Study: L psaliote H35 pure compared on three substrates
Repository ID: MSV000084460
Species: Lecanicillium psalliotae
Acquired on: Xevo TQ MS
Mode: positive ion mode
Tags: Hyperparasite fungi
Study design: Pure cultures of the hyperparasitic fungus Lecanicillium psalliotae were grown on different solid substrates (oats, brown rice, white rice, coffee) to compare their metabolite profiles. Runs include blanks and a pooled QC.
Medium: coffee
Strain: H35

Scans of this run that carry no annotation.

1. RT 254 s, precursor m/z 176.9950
140.0500/100
145.0667/78
159.0448/62
161.0556/52
162.0897/42
163.0624/36
166.0707/34
153.0731/33
117.0338/30
116.0659/27
139.0561/25
134.0616/23
161.0365/23
152.0531/22
133.0513/22
149.0578/21
152.0682/20

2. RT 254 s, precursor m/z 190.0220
151.0544/100
150.0471/36
162.0941/16
164.0539/14
152.0574/13
162.0608/11
165.0690/10
174.0564/8
134.0873/7
144.0822/7
161.0818/7
105.0730/7
156.1022/7
176.0653/7
134.0632/7
167.0903/7
173.0389/7
144.0525/6
174.0928/6
153.0506/5
115.0554/5
162.1407/5
173.0588/5
143.0603/4
146.0618/4
188.0617/4
177.0836/4
117.0561/4

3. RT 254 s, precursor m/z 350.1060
334.1214/100
334.1044/96
246.1493/83
336.1217/79
333.1188/68
332.1283/58
335.1172/53
321.1302/52
303.1494/51
331.0854/49
307.1019/48
335.1351/46
310.1120/45
332.0921/43
293.1082/43
308.0981/41
280.1331/41
322.1068/39
309.1161/38
333.1625/36
324.1612/35
294.1067/35
307.1315/35
238.0883/32
292.0904/32
324.1196/32

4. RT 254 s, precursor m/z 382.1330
364.1159/100
366.1364/79
364.1579/68
363.1436/44
365.1539/42
340.1529/35
336.1201/32
367.1708/31
337.1293/29
339.1612/27
341.1301/24
343.0772/24
339.1274/23
367.1285/23
368.1446/23
321.1301/22
340.1161/21
324.1276/21
278.1504/20
365.0884/20
294.1058/20
338.1320/19
358.1438/19

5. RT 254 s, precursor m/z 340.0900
324.1224/100
322.1012/66
324.1583/57
323.1380/55
312.1234/53
297.1082/50
282.0730/45
321.1164/44
296.1265/41
322.1399/39
298.1194/38
310.1020/37
256.0900/36
297.1645/36
325.1149/35
280.1013/31
313.1195/31
323.1211/30
311.1182/30
282.1104/29
276.1036/27
254.1063/27
229.0917/27
239.1162/27
295.1190/26
189.0917/26

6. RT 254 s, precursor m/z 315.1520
299.2011/100
149.0952/35
300.2054/26
298.1064/22
123.0810/13
287.1394/12
291.1689/12
271.1711/12
298.1461/10
297.1169/9
281.1911/9
147.0804/8
255.0717/8
274.1339/8
256.0909/7
193.1319/7
256.1326/7
286.1036/7
189.1326/6
271.0798/6
301.0882/6
299.0813/6
254.1015/6
183.1157/6
258.0702/6

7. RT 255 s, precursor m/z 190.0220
151.0540/100
150.0473/39
152.0628/26
147.0589/17
162.0849/16
175.0656/15
161.0745/15
152.0520/12
165.0720/12
133.0673/11
163.0573/10
173.0232/10
146.0945/9
151.1527/9
163.0748/8
164.0677/8
120.0822/7
190.0219/6
148.0564/6
161.0578/6
151.0798/5
153.0553/5
138.0677/5
163.0409/5
115.0526/5
148.0775/5
160.0795/5
166.0677/5
122.0613/4
162.0506/4
105.0688/4
188.0694/4

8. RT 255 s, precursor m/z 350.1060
350.1043/100
325.1545/99
280.1330/89
246.1495/36
336.1174/23
217.0992/21
323.1503/19
335.1044/18
307.1064/17
310.1464/16
334.1215/16
326.1579/15
334.0987/15
333.1622/14
335.0830/14
294.1130/14
307.1410/13
322.1417/13
305.1373/12
332.1240/11
139.0489/11
334.1471/11
281.1332/11
309.1201/11
216.0648/11
333.1221/10
331.1480/10
296.1252/9
268.0860/9
335.1574/9
336.1563/8

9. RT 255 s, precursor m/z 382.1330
382.1322/100
366.1327/37
364.1197/23
338.1388/19
365.1556/18
352.1261/17
363.1345/17
336.1237/15
365.1273/15
326.1029/13
322.1434/12
368.1249/12
324.1278/12
322.1053/12
367.1106/12
367.1653/12
326.1426/11
367.1433/11

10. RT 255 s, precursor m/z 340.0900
324.1147/100
280.0962/84
322.1104/73
314.1425/47
326.1289/47
298.1051/46
321.0846/45
321.1194/45
297.1305/45
325.1266/45
282.1143/43
213.0968/41
280.1334/41
322.1402/39
325.0995/36
296.1193/35
324.1364/35
230.0803/33
324.1622/31
281.1183/29
298.1381/29
238.1238/28
295.1490/26
283.1241/26
215.0776/26
313.1927/25

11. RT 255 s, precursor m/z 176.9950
140.0500/100
152.0632/88
159.0468/67
123.0825/65
138.0521/58
147.0647/49
163.0626/48
150.0721/47
122.0616/47
153.0647/44
134.0598/41
150.0486/40
151.0558/38
165.0728/38
131.0457/37
145.0623/35
139.0560/34
160.0393/30
117.0539/30
145.0280/30
116.0653/26
162.0682/24
102.0507/23
139.9880/23
148.0858/21
103.0499/21
149.0578/21
151.0480/20
77.0377/20

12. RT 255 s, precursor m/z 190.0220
151.0546/100
152.0551/16
150.0432/16
148.0759/8
162.0902/8
163.0754/7
176.0481/7
150.0550/6
146.0658/6
165.0540/6
165.0695/6
161.1067/5
162.0567/5
164.0682/5
147.0466/5
161.0856/5
145.0635/5
121.0303/5
163.0870/5
174.0521/4
148.0506/4
143.0448/4
163.1209/4
146.0992/4
115.0570/4
131.0491/4
172.0354/4
145.0770/3
134.1012/3
157.0727/3
149.0513/3
118.0623/3

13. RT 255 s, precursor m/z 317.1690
299.2008/100
149.0963/35
300.2036/29
271.1721/11
147.0816/11
123.0816/11
281.1902/9
253.1579/8
150.0996/8
183.1131/8
298.1078/6
189.1264/6
299.1009/5
272.1292/4
107.0897/4
274.1129/4
225.1243/4
302.0807/4
301.1435/4
257.1332/4
299.1427/4
176.1058/4
282.1916/4
298.1310/3
302.1088/3

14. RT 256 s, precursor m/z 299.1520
282.1069/100
256.0987/96
281.0861/92
283.0984/87
283.1234/83
228.1035/81
240.1007/79
284.1238/76
284.0928/65
270.1096/61
242.0839/58
256.0798/58
256.1348/57
281.1223/56
282.0791/54
254.1176/52
280.1088/51
149.0942/50
242.1217/50
243.1035/46
210.1232/45
280.0922/45
202.0912/43
272.1229/43
271.1046/40
255.1228/40
246.0830/39
284.0581/39
271.1648/39
176.1127/39
271.1420/38

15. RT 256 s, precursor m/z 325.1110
280.1333/100
281.1367/32
284.0925/20
282.1144/17
310.1147/13
267.1107/12
309.1224/9
308.1325/9
306.1149/9
311.1010/8
282.1442/8
307.0969/7
296.1264/7
266.1153/7
268.0954/7
202.0865/7
308.1140/6
281.0948/6
280.0913/6
283.1024/6
286.1040/6
308.0922/6
296.0865/6
254.1085/6
283.0660/6
297.1102/6

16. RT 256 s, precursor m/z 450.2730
432.1774/100
434.1224/81
433.1486/78
434.1605/76
435.1656/73
433.1855/70
263.1763/69
434.1977/67
392.1416/56
431.1933/55
436.1758/50
403.2097/50
422.1787/49
394.2354/48
408.1731/48
432.1526/47
422.1567/47
391.1682/46
432.1137/45
406.1819/44
435.1232/43

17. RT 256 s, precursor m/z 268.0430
242.1218/100
240.0983/75
241.0991/74
252.1046/64
251.1165/55
226.0835/54
227.0963/50
250.0889/50
224.0751/50
253.0813/49
241.0646/47
254.0825/41
225.0858/40
242.0817/40
252.0669/40
253.0471/39
228.1003/39
239.0835/37
225.1070/34
240.0681/34
198.0916/33
214.0829/33
243.0684/32
241.0783/32
223.0986/31
213.1008/30
211.0720/30
212.1123/29

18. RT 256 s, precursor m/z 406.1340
406.1284/100
390.1403/20
388.1158/19
389.1422/13
390.0900/11
388.1452/10
390.1167/10
363.1405/10
391.1070/9
389.1920/9
348.0995/9
347.1545/9
390.1708/9
296.1283/8
350.1558/8
387.1247/8
391.1619/7
366.1382/7
365.1574/7
346.1147/7
388.1664/7
391.2042/7
387.1865/6
246.1168/6
379.1546/6

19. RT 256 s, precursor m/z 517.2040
517.2093/100
500.1657/26
374.3055/20
501.1703/16
499.1642/16
501.1981/14
389.1728/14
498.2036/13
476.1855/13
412.1450/12
499.1919/12
488.2403/12
502.1922/12
500.2054/12
372.2877/11
474.1473/11
498.1811/10
475.1878/10
273.1245/10
485.1842/10
484.1564/10

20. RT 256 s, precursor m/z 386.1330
341.2076/100
371.1999/43
175.0811/39
368.1537/38
367.1714/38
328.1177/36
96.0469/33
371.1290/29
358.1795/25
369.1461/24
370.1159/23
371.1680/23
341.1354/23
343.0994/22
346.0833/22
326.2047/21
329.1282/21
345.1065/21

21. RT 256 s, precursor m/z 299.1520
299.1487/100
256.0962/54
284.1282/53
282.1168/52
270.1067/51
244.0981/46
200.0722/38
282.0731/38
281.0964/36
254.1172/36
284.0936/33
188.0696/32
280.0956/32
281.1349/31
268.0939/28
153.0654/28
242.1120/27
226.0867/26
240.1023/26
272.0997/25
146.0554/25
255.1169/25
271.1480/24
257.1183/24
243.1068/24
283.0977/24
164.0713/24
241.1044/23
256.1307/23
272.1280/23
254.0874/23

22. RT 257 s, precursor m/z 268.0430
240.1046/100
252.0999/97
226.0874/92
252.0652/55
228.0770/52
227.0907/50
253.0924/50
224.1084/45
242.1190/45
241.1074/40
241.0859/40
242.0987/40
239.0911/39
254.1193/39
227.0722/38
255.0838/37
242.0781/33
229.0830/31
244.1019/31
240.0525/30
226.0490/30
251.1177/30
254.0499/29
225.0975/29
211.0715/28
240.0724/28
250.0881/27
254.0863/26
253.0683/26

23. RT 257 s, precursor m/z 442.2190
400.2459/100
427.1360/73
426.1521/52
424.1721/47
424.1409/45
400.1906/37
423.2523/37
425.1735/36
364.1416/35
414.1992/32
425.1227/32
366.2538/31
361.1259/31
427.1819/30
423.1676/30
426.1930/29
426.1231/29
428.1545/29
424.1960/28
413.1703/27

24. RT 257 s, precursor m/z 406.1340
390.1294/100
388.1588/91
388.1227/90
390.1572/68
391.1337/63
362.1081/54
363.1356/53
389.1556/48
361.1754/48
348.0719/46
281.0861/46
360.0966/45
390.1125/42
364.1322/40
282.1264/37
391.1099/37
278.1070/36
392.1500/36
295.1700/35
284.0946/35
258.0691/35
374.1681/34
303.1453/33
381.1366/33

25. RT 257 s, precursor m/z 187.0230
121.0735/100
161.1053/78
150.0487/75
161.0692/66
159.0811/64
159.0912/56
131.0829/49
170.0569/47
145.0683/41
131.0310/40
133.0654/38
144.0849/38
160.0671/37
160.0830/37
146.0841/35
146.0640/35
174.0468/35
161.0562/34
158.0958/34
160.1123/31
116.0453/31
147.0869/31
162.0792/30
172.0191/30
131.0471/29
132.0792/28
147.0693/28
172.0700/28
159.0673/26

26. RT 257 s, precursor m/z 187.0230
131.0762/100
160.0733/93
161.0650/86
133.0669/84
144.0847/84
174.0712/82
146.0555/79
159.0917/76
115.0536/64
163.0571/60
170.0596/60
145.0833/58
162.0775/54
141.0633/49
143.0764/49
148.0733/48
107.0518/46
121.0697/44
142.0679/43
117.0701/42
147.0667/41
160.0848/41
160.1011/40
185.1058/37
121.0787/37
171.0642/37
175.0640/36
128.0607/35
171.0799/33
158.0997/33
146.0717/32
131.0510/32

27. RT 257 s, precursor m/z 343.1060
326.1430/100
198.0552/90
324.1231/70
298.1401/57
297.1434/56
328.1152/47
235.0827/39
325.1259/38
265.0741/35
324.1968/31
326.1013/29
300.1213/29
310.1121/27
325.1091/26
318.1328/26
285.1499/25
324.1022/24
325.1393/23
300.0985/23
259.0884/22
283.1105/21
269.0819/21
298.1104/20
283.1450/20
301.1147/20
314.1268/19
315.1113/19
190.0915/19
299.1803/18

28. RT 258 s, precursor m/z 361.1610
361.1559/100
343.1896/59
342.1355/29
318.1087/24
319.1165/20
344.1585/19
325.1802/17
343.1424/14
320.0845/14
193.0809/14
283.1709/14
332.1443/14
268.0972/14
297.1509/13
344.1946/13
347.1491/13
317.1248/12
335.1337/12
319.1471/12
269.1512/12
344.0945/12
316.1577/12
322.1147/12
330.1104/12
346.1446/12
345.1416/11
300.1157/11

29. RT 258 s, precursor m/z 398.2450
382.1244/100
381.1511/96
380.1595/90
384.1249/72
340.1205/67
381.1809/66
382.1495/65
379.1238/57
382.1740/54
212.0747/51
380.1014/48
368.1410/47
355.1667/46
381.2094/45
338.1327/43
383.1406/39
352.1457/39
384.1649/39
311.1353/39
383.1677/38
370.1859/37
356.1398/36
355.1281/36

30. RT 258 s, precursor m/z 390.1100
374.1046/100
374.1405/94
372.1239/68
373.1321/51
348.1527/39
347.1486/39
255.1201/36
375.1389/35
350.1282/34
361.1316/31
375.1701/30
373.1620/30
348.1232/29
331.1265/29
376.1181/27
310.1110/25
263.0885/24
306.0971/24
351.1379/24
345.1234/24
348.0794/24
371.1417/23
345.1673/23

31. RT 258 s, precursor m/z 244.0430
226.0515/100
202.0855/89
226.0850/81
203.1024/68
216.1035/66
215.0751/64
225.0678/59
228.1013/56
218.1006/51
217.1009/48
215.1088/47
219.0904/47
227.0945/45
218.0791/45
186.0515/43
188.1169/41
228.0828/41
204.1003/40
188.0696/39
187.0726/38
201.0717/37
184.0786/36
198.0619/36
205.0876/35
228.0672/34
201.1199/34
187.0545/34
203.0699/33
225.0874/31
205.0413/31
183.0679/29

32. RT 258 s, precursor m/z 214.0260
199.0746/100
186.0916/96
185.0633/82
172.0783/76
198.0568/72
185.0983/71
175.0500/55
198.0926/54
169.0655/54
171.0822/53
174.0603/52
202.0809/50
198.0750/48
188.0672/43
141.0717/39
168.0904/37
189.0676/35
196.0764/35
173.0858/34
184.0741/34
174.0957/34
197.1060/33
187.0749/31
188.1081/29
187.0899/29
159.0639/28
160.0722/28
170.0612/27
158.0955/26
167.0804/25
202.0693/25

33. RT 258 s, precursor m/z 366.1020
329.1751/100
221.1667/55
348.1192/41
329.1618/35
349.1176/32
351.1321/31
350.0994/30
324.1232/29
349.1590/26
338.1314/24
348.1575/24
350.1306/23
347.1250/22
308.0953/21
323.1193/20
308.1232/19
309.1276/18
310.1160/18
350.1482/18
341.1456/17
336.1223/17
352.1228/17
321.1211/15
237.1344/15
249.1570/15
339.1284/15
324.0776/14
348.0831/14

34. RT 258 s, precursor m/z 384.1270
384.1238/100
366.1418/30
368.1453/23
367.1661/22
369.1227/20
337.1557/16
340.1204/15
338.1377/14
241.1300/13
280.1346/13
269.1285/13
367.1041/13
344.1016/12
327.1201/12
365.1087/12
342.1690/11
278.1430/11
367.1306/11

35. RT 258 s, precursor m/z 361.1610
321.0892/100
346.1539/98
319.1145/85
344.1197/84
317.1224/83
346.1236/71
332.1291/65
304.1065/64
342.1423/61
345.1120/59
347.1215/59
253.1063/56
342.1801/52
323.1091/52
203.1180/48
320.1197/47
345.1545/44
344.1558/44
346.0811/43
347.1597/41
344.1914/41
335.1288/41
336.1266/39

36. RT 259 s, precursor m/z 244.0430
215.0753/100
232.0879/89
228.0915/67
226.0806/58
202.0952/56
207.0241/56
217.1084/54
217.0952/44
216.0629/44
200.0710/42
229.1001/39
187.0746/38
227.0866/37
153.0720/37
216.1076/36
202.0757/35
216.0929/35
176.0731/34
218.1177/32
217.1260/32
225.0652/32
230.0803/32
230.0532/32
226.0586/31
219.1080/31
204.0977/31
203.0810/31
200.1069/30
227.1124/30
224.0761/30
203.0270/29

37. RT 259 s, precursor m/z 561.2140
370.2743/100
543.2277/58
546.2257/36
544.2034/31
544.1652/30
519.1539/29
545.2092/27
371.2766/21
147.0626/19
542.1882/18
263.1413/18
432.1583/18
546.1603/16
217.1117/16
353.1069/16
545.2341/16
191.0674/15
516.2024/15
438.1926/15
514.1771/15
532.1990/14
475.1247/14
545.2841/14

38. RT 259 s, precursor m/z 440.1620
399.1385/100
422.1690/77
399.2136/74
421.1840/57
410.1488/56
380.1503/49
421.1396/48
423.1500/43
424.1591/41
424.1266/39
423.1760/39
424.2239/34
279.1231/34
378.1408/30
425.1468/28
381.1026/27
397.1735/26
400.1515/26
340.0190/26
422.1103/26
422.1446/26

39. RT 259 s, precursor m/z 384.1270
241.1323/100
366.1353/92
369.1364/62
269.1294/59
368.1552/54
367.1272/51
105.0719/40
365.1566/37
366.1784/36
242.1377/34
340.1463/34
346.0967/34
366.1518/34
370.0759/33
200.0765/33
369.0856/32
367.1668/32
368.1906/30
343.1977/30

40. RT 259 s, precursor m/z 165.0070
152.0607/100
127.0537/94
141.0711/69
139.0554/61
140.0609/58
